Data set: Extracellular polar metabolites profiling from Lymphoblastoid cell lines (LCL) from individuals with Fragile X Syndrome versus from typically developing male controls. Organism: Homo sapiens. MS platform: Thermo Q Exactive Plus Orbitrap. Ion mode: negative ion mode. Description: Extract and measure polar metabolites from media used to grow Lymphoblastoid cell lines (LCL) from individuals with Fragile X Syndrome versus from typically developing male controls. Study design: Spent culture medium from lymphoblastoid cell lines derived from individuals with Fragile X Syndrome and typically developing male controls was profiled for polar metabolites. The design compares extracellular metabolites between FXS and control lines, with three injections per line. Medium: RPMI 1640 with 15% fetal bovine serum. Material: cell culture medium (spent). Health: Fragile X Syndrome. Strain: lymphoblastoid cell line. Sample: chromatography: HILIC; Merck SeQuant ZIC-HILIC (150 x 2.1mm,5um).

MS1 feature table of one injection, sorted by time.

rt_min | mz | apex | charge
11.14 | 213.089 | 1.3e5 | -
11.14 | 212.094 | 1.0e5 | -
11.14 | 216.928 | 8.3e4 | -
11.14 | 192.911 | 6.9e4 | -
11.17 | 158.943 | 6.5e4 | -
11.17 | 175.024 | 5.7e4 | -
11.17 | 205.035 | 4.4e4 | -
11.19 | 272.883 | 9.2e4 | -
11.19 | 176.941 | 8.5e4 | -
11.19 | 196.902 | 5.2e4 | -
11.21 | 114.055 | 3.6e5 | -
11.21 | 131.081 | 1.7e5 | -
11.21 | 136.948 | 9.4e4 | -
11.21 | 180.957 | 5.1e4 | -
11.21 | 164.071 | 4.8e4 | -
11.24 | 174.946 | 4.4e4 | -
11.26 | 117.927 | 3.3e5 | -
11.26 | 118.950 | 7.1e4 | -
11.26 | 162.959 | 6.2e4 | -
11.26 | 140.964 | 4.9e4 | -
11.29 | 74.992 | 2.2e5 | -
11.34 | 104.024 | 4.4e4 | -
11.36 | 91.029 | 4.2e5 | -
11.36 | 251.029 | 4.3e4 | -
11.38 | 128.070 | 5.4e4 | -
11.46 | 107.036 | 6.7e4 | -
11.46 | 117.020 | 6.6e4 | -
11.46 | 242.104 | 5.5e4 | -
11.46 | 143.035 | 5.3e4 | -
11.46 | 131.076 | 5.2e4 | -
11.46 | 148.062 | 4.4e4 | -
11.48 | 285.154 | 2.2e5 | -
11.48 | 189.072 | 1.2e5 | -
11.48 | 229.065 | 7.6e4 | -
11.48 | 273.023 | 5.8e4 | -
11.48 | 131.076 | 5.5e4 | -
11.51 | 91.029 | 4.3e5 | -
11.51 | 251.041 | 2.1e5 | 1
11.51 | 171.074 | 1.4e5 | -
11.51 | 214.073 | 1.2e5 | -
11.51 | 199.073 | 6.5e4 | -
11.51 | 205.012 | 6.3e4 | -
11.51 | 132.029 | 4.7e4 | -
11.51 | 189.041 | 4.4e4 | -
11.51 | 131.070 | 4.3e4 | -
11.51 | 405.113 | 4.3e4 | 1
11.53 | 303.152 | 8.0e4 | 1
11.53 | 319.092 | 5.4e4 | -
11.53 | 383.119 | 4.4e4 | 1
11.55 | 143.107 | 3.0e5 | -
11.55 | 216.060 | 8.3e4 | -
11.58 | 132.078 | 1.0e5 | -
11.60 | 91.029 | 4.1e5 | -
11.63 | 133.086 | 6.6e4 | -
11.70 | 147.029 | 1.5e5 | -
11.72 | 91.021 | 2.2e5 | -
11.72 | 177.041 | 4.6e4 | -
11.75 | 129.018 | 1.3e5 | -
11.77 | 90.008 | 3.8e5 | -
11.77 | 200.057 | 8.4e4 | -
11.77 | 204.088 | 7.0e4 | -
11.77 | 199.073 | 6.1e4 | -
11.80 | 91.029 | 4.5e5 | -
11.80 | 120.055 | 3.7e5 | -
11.80 | 130.040 | 3.5e5 | -
11.80 | 175.062 | 2.9e5 | -
11.80 | 123.019 | 1.8e5 | -
11.80 | 201.077 | 1.2e5 | -
11.80 | 228.089 | 1.0e5 | -
11.80 | 200.093 | 9.2e4 | -
11.80 | 135.030 | 8.4e4 | -
11.80 | 158.035 | 8.1e4 | -
11.80 | 117.020 | 7.8e4 | -
11.80 | 142.040 | 6.2e4 | -
11.80 | 176.082 | 5.8e4 | -
11.80 | 151.061 | 5.7e4 | -
11.80 | 165.077 | 5.7e4 | -
11.80 | 176.057 | 5.6e4 | -
11.80 | 224.094 | 5.5e4 | -
11.80 | 240.089 | 5.2e4 | -
11.80 | 132.038 | 5.1e4 | -
11.80 | 218.068 | 5.0e4 | -
11.80 | 218.104 | 4.4e4 | -
11.80 | 227.105 | 4.3e4 | -
11.80 | 188.093 | 4.3e4 | -
11.82 | 117.927 | 3.4e5 | -
11.82 | 129.091 | 2.0e5 | -
11.82 | 290.088 | 1.1e5 | -
11.82 | 137.046 | 4.7e4 | -
11.85 | 272.078 | 5.1e4 | -
11.87 | 181.071 | 9.4e4 | -
11.87 | 159.893 | 4.9e4 | -
11.92 | 91.029 | 4.2e5 | -
11.92 | 236.870 | 6.1e4 | -
11.92 | 160.892 | 5.9e4 | -
11.92 | 156.894 | 4.9e4 | -
11.99 | 158.943 | 7.6e4 | -
12.02 | 159.113 | 1.5e5 | -
12.04 | 136.948 | 8.5e4 | -
12.04 | 246.930 | 4.3e4 | -
12.07 | 82.028 | 3.6e5 | -
12.07 | 82.040 | 2.3e5 | -
12.07 | 146.054 | 8.5e4 | -
12.07 | 134.071 | 7.5e4 | -
12.07 | 193.072 | 6.0e4 | -
12.07 | 104.024 | 5.9e4 | -
12.07 | 76.003 | 5.3e4 | -
12.07 | 141.029 | 4.6e4 | -
12.07 | 224.915 | 5.0e4 | -
12.09 | 116.024 | 1.3e5 | -
12.09 | 94.003 | 1.0e5 | -
12.09 | 117.020 | 6.2e4 | -
12.09 | 122.966 | 5.1e4 | -
12.09 | 176.057 | 4.3e4 | -
12.11 | 134.893 | 2.8e5 | -
12.11 | 180.957 | 9.4e4 | -
12.16 | 78.958 | 4.6e5 | -
12.16 | 176.941 | 9.4e4 | -
12.19 | 143.107 | 2.8e5 | -
12.21 | 130.040 | 3.4e5 | -
12.21 | 119.024 | 1.7e5 | -
12.21 | 156.056 | 8.9e4 | -
12.21 | 205.072 | 7.3e4 | -
12.21 | 89.013 | 7.3e4 | -
12.21 | 140.964 | 7.0e4 | -
12.21 | 169.051 | 6.8e4 | -
12.21 | 147.030 | 6.6e4 | -
12.21 | 176.046 | 6.2e4 | -
12.21 | 203.057 | 5.8e4 | -
12.21 | 217.072 | 5.6e4 | -
12.21 | 118.003 | 5.5e4 | -
12.21 | 137.046 | 5.1e4 | -
12.21 | 172.051 | 5.1e4 | -
12.21 | 117.045 | 4.8e4 | -
12.21 | 115.029 | 4.8e4 | -
12.21 | 215.093 | 4.6e4 | -
12.21 | 143.035 | 4.6e4 | -
12.21 | 126.018 | 4.4e4 | -
12.21 | 219.088 | 4.4e4 | -
12.21 | 148.062 | 4.3e4 | -
12.21 | 170.046 | 4.3e4 | -
12.21 | 115.050 | 4.3e4 | -
12.24 | 81.044 | 2.6e5 | -
12.24 | 150.066 | 2.3e5 | -
12.24 | 93.008 | 1.8e5 | -
12.24 | 152.045 | 1.0e5 | -
12.24 | 272.883 | 9.4e4 | -
12.24 | 140.045 | 6.6e4 | -
12.24 | 132.019 | 6.2e4 | -
12.24 | 117.020 | 6.2e4 | -
12.24 | 135.019 | 5.4e4 | -
12.24 | 149.035 | 5.2e4 | -
12.24 | 232.084 | 4.6e4 | -
12.24 | 185.046 | 4.5e4 | -
12.24 | 161.913 | 4.3e4 | -
12.24 | 198.923 | 4.3e4 | -
12.26 | 117.927 | 4.0e5 | -
12.26 | 228.931 | 5.0e4 | -
12.31 | 323.146 | 6.0e4 | 1
12.33 | 162.959 | 9.3e4 | -
12.36 | 74.992 | 2.6e5 | -
12.36 | 90.922 | 6.6e4 | -
12.36 | 132.983 | 4.4e4 | -
12.38 | 80.964 | 4.5e5 | -
12.38 | 91.029 | 4.5e5 | 1
12.38 | 121.028 | 3.2e5 | -
12.38 | 82.040 | 2.3e5 | -
12.38 | 150.066 | 2.2e5 | -
12.38 | 166.061 | 9.9e4 | -
12.38 | 188.057 | 8.8e4 | -
12.38 | 138.030 | 8.8e4 | -
12.38 | 485.199 | 4.5e4 | 1
12.38 | 153.030 | 4.3e4 | -
12.41 | 96.959 | 2.9e5 | -
12.41 | 146.045 | 2.7e5 | -
12.41 | 181.071 | 1.1e5 | -
12.41 | 239.016 | 7.5e4 | -
12.41 | 129.018 | 6.1e4 | -
12.41 | 110.999 | 5.6e4 | -
12.41 | 192.022 | 4.9e4 | -
12.41 | 115.014 | 4.5e4 | -
12.41 | 115.002 | 4.4e4 | -
12.43 | 239.871 | 5.0e4 | -
12.46 | 240.871 | 1.3e5 | -
12.48 | 80.964 | 4.5e5 | -
12.48 | 115.039 | 2.3e5 | -
12.50 | 155.035 | 5.4e4 | -
12.53 | 91.029 | 4.2e5 | -
12.53 | 135.030 | 6.0e4 | -
12.53 | 176.046 | 5.6e4 | -
12.53 | 242.873 | 5.1e4 | -
12.53 | 177.041 | 4.6e4 | -
12.53 | 149.035 | 4.5e4 | -
12.53 | 135.019 | 4.3e4 | -
12.53 | 147.055 | 4.3e4 | -
12.53 | 193.072 | 4.3e4 | -
12.58 | 80.964 | 4.5e5 | -
12.58 | 143.107 | 3.0e5 | -
12.58 | 96.976 | 1.4e5 | -
12.58 | 313.186 | 1.1e5 | 1
12.58 | 203.088 | 1.0e5 | -
12.58 | 131.089 | 6.9e4 | -
12.58 | 115.919 | 6.7e4 | -
12.60 | 265.057 | 8.3e4 | -
12.60 | 185.090 | 7.0e4 | -
12.60 | 244.083 | 5.1e4 | -
12.60 | 170.046 | 4.4e4 | -
12.63 | 121.028 | 3.1e5 | -
12.63 | 230.075 | 1.1e5 | -
12.63 | 243.081 | 6.2e4 | -
12.65 | 115.075 | 2.4e5 | -
12.65 | 74.992 | 2.3e5 | -
12.70 | 91.029 | 4.1e5 | -
12.70 | 78.958 | 3.5e5 | -
12.70 | 142.040 | 5.5e4 | -
12.70 | 159.030 | 5.1e4 | -
12.70 | 135.019 | 5.1e4 | -
12.72 | 117.927 | 4.2e5 | -
12.77 | 80.964 | 4.6e5 | -
12.77 | 162.959 | 9.7e4 | -
12.80 | 196.903 | 6.0e4 | -
12.82 | 115.075 | 2.5e5 | -
12.82 | 74.992 | 2.5e5 | -
12.82 | 114.933 | 1.9e5 | -
12.89 | 145.061 | 2.5e5 | -
12.89 | 135.894 | 2.0e5 | -
12.89 | 143.915 | 1.6e5 | -
12.89 | 132.899 | 8.9e4 | -
12.89 | 144.110 | 4.3e4 | -
12.94 | 91.029 | 3.1e5 | -
12.94 | 156.056 | 4.8e4 | -
12.99 | 172.957 | 1.5e5 | -
12.99 | 293.063 | 1.2e5 | -
12.99 | 191.057 | 5.6e4 | -
12.99 | 165.077 | 4.6e4 | -
12.99 | 151.061 | 4.6e4 | -
13.01 | 143.107 | 3.1e5 | -
13.01 | 173.095 | 1.1e5 | -
13.04 | 115.039 | 2.1e5 | -
13.04 | 96.976 | 1.5e5 | -
13.04 | 96.984 | 4.8e4 | -
13.04 | 391.180 | 7.9e4 | -
13.06 | 132.085 | 2.6e5 | -
13.06 | 95.979 | 2.2e5 | -
13.06 | 189.077 | 1.9e5 | -
13.06 | 228.089 | 9.0e4 | -
13.06 | 183.067 | 8.0e4 | -
13.06 | 225.089 | 7.4e4 | -
13.06 | 193.072 | 7.3e4 | -
13.06 | 369.186 | 7.1e4 | -
13.06 | 159.030 | 6.0e4 | -
13.06 | 182.046 | 6.0e4 | -
13.06 | 158.035 | 5.8e4 | -
13.06 | 211.073 | 5.7e4 | -
13.06 | 169.051 | 5.7e4 | -
13.06 | 176.046 | 5.5e4 | -
13.06 | 199.062 | 5.3e4 | -
13.06 | 142.040 | 5.0e4 | -
13.06 | 158.071 | 5.0e4 | -
13.06 | 173.114 | 4.9e4 | -
13.06 | 199.073 | 4.9e4 | -
13.06 | 177.041 | 4.6e4 | -
13.09 | 91.021 | 2.3e5 | -
13.09 | 158.046 | 1.0e5 | -
13.09 | 134.071 | 6.2e4 | -
13.09 | 135.030 | 6.1e4 | -
13.09 | 236.100 | 6.1e4 | -
13.09 | 146.054 | 5.4e4 | -
13.09 | 391.168 | 5.3e4 | 1
13.09 | 132.078 | 4.9e4 | -
13.11 | 521.328 | 4.1e5 | 1
13.11 | 174.101 | 2.7e5 | -
13.11 | 213.084 | 1.3e5 | -
13.11 | 154.061 | 1.1e5 | -
13.11 | 273.030 | 9.0e4 | 1
13.11 | 160.062 | 8.2e4 | -
13.11 | 271.081 | 6.3e4 | -
13.11 | 126.030 | 4.3e4 | -
13.11 | 543.295 | 1.0e5 | 1
13.11 | 695.440 | 1.0e5 | 1
13.11 | 565.295 | 9.5e4 | 1
13.11 | 584.324 | 9.1e4 | 1
13.13 | 347.216 | 3.1e5 | 1
13.13 | 129.091 | 2.1e5 | -
13.13 | 619.305 | 5.2e4 | -
13.16 | 739.392 | 4.4e4 | -
13.18 | 188.057 | 7.0e4 | -
13.18 | 174.078 | 5.7e4 | -
13.18 | 205.072 | 5.6e4 | -
13.18 | 191.093 | 4.5e4 | -
13.21 | 178.059 | 2.0e5 | -
13.21 | 94.003 | 7.3e4 | -
13.21 | 154.946 | 6.2e4 | -
13.23 | 115.075 | 2.6e5 | -
13.23 | 74.989 | 4.4e4 | -
13.28 | 253.077 | 8.0e4 | -
13.30 | 235.079 | 1.1e5 | -
13.33 | 74.992 | 2.2e5 | -
13.35 | 115.039 | 2.1e5 | -
13.40 | 301.051 | 5.5e4 | -
13.45 | 91.029 | 3.9e5 | -
13.45 | 74.023 | 1.7e5 | -
13.45 | 214.073 | 9.2e4 | -
13.45 | 158.046 | 9.2e4 | -
13.45 | 188.057 | 8.8e4 | -
13.45 | 89.013 | 7.4e4 | -
13.45 | 196.062 | 7.1e4 | -
13.45 | 169.051 | 7.0e4 | -
13.45 | 185.046 | 6.9e4 | -
13.45 | 183.067 | 6.4e4 | -
13.45 | 158.035 | 6.2e4 | -
13.45 | 147.030 | 6.0e4 | -
13.45 | 226.073 | 5.9e4 | -
13.45 | 155.035 | 5.8e4 | -
13.45 | 212.094 | 5.7e4 | -
13.45 | 211.073 | 5.7e4 | -
13.45 | 230.104 | 5.3e4 | -
13.45 | 203.057 | 5.3e4 | -
13.45 | 164.082 | 5.2e4 | -
13.45 | 148.062 | 4.7e4 | -
13.45 | 240.089 | 4.5e4 | -
13.47 | 121.028 | 3.3e5 | -
13.50 | 112.936 | 1.0e5 | -
13.50 | 98.035 | 4.8e4 | -
13.50 | 146.024 | 4.5e4 | -
13.50 | 127.075 | 4.3e4 | -
13.52 | 117.927 | 3.7e5 | -
13.52 | 143.107 | 3.5e5 | -
13.55 | 205.072 | 6.2e4 | -
13.55 | 200.093 | 5.7e4 | -
13.55 | 158.071 | 5.1e4 | -
13.55 | 165.077 | 4.4e4 | -
13.55 | 110.071 | 4.3e4 | -
13.57 | 98.023 | 3.9e5 | -
13.57 | 81.044 | 2.5e5 | -
13.57 | 91.021 | 2.5e5 | -
13.57 | 150.066 | 2.1e5 | -
13.57 | 108.019 | 2.0e5 | -
13.57 | 94.003 | 1.0e5 | -
13.57 | 160.062 | 6.7e4 | -
13.57 | 108.038 | 6.0e4 | -
13.57 | 178.061 | 5.1e4 | -
13.57 | 177.041 | 4.7e4 | -
13.57 | 104.024 | 4.7e4 | -
13.57 | 137.046 | 4.6e4 | -
13.57 | 191.093 | 4.6e4 | -
13.57 | 151.061 | 4.4e4 | -
13.59 | 129.091 | 2.5e5 | -
13.62 | 96.976 | 1.6e5 | -
13.62 | 187.119 | 1.1e5 | -
13.64 | 91.029 | 4.4e5 | -
13.64 | 135.030 | 6.8e4 | -
13.64 | 117.020 | 5.9e4 | -
13.64 | 203.093 | 5.7e4 | -
13.64 | 190.061 | 4.9e4 | -
13.64 | 118.003 | 4.9e4 | -
13.64 | 172.051 | 4.7e4 | -
13.64 | 176.057 | 4.5e4 | -
13.69 | 117.927 | 3.9e5 | -
13.74 | 143.107 | 3.2e5 | -
13.74 | 121.028 | 3.1e5 | -
13.74 | 115.075 | 2.7e5 | -
13.74 | 136.948 | 5.7e4 | -
13.76 | 90.932 | 2.3e5 | -
13.84 | 117.927 | 4.0e5 | -
13.84 | 91.029 | 2.9e5 | -
13.89 | 90.932 | 2.1e5 | -
13.91 | 176.941 | 6.7e4 | -
13.96 | 83.024 | 4.1e5 | -
13.96 | 91.029 | 3.5e5 | -
13.96 | 91.021 | 2.5e5 | -
13.96 | 114.933 | 2.1e5 | -
13.96 | 181.071 | 5.4e4 | -
13.98 | 98.023 | 3.5e5 | -
13.98 | 150.066 | 1.8e5 | -
13.98 | 143.035 | 4.3e4 | -
14.01 | 94.003 | 5.8e4 | -
14.06 | 74.023 | 1.6e5 | -
14.08 | 78.958 | 2.4e5 | -
14.08 | 178.062 | 6.9e4 | -
14.08 | 169.051 | 5.8e4 | -
14.08 | 89.013 | 5.7e4 | -
14.11 | 91.029 | 3.4e5 | 1
14.11 | 129.091 | 2.0e5 | -
14.11 | 147.030 | 5.6e4 | -
14.18 | 121.028 | 3.1e5 | 1
14.18 | 143.070 | 1.5e5 | -
14.20 | 115.075 | 2.6e5 | -
14.25 | 74.992 | 2.6e5 | -
14.25 | 96.976 | 1.3e5 | -
14.28 | 80.964 | 4.6e5 | -
14.28 | 241.084 | 5.0e4 | -
14.30 | 91.029 | 3.5e5 | 1
14.30 | 89.013 | 7.0e4 | -
14.30 | 147.030 | 7.0e4 | -
14.30 | 158.071 | 5.4e4 | -
14.30 | 211.073 | 5.4e4 | -
14.30 | 203.057 | 5.1e4 | -
14.30 | 191.093 | 5.0e4 | -
14.30 | 155.035 | 4.5e4 | -
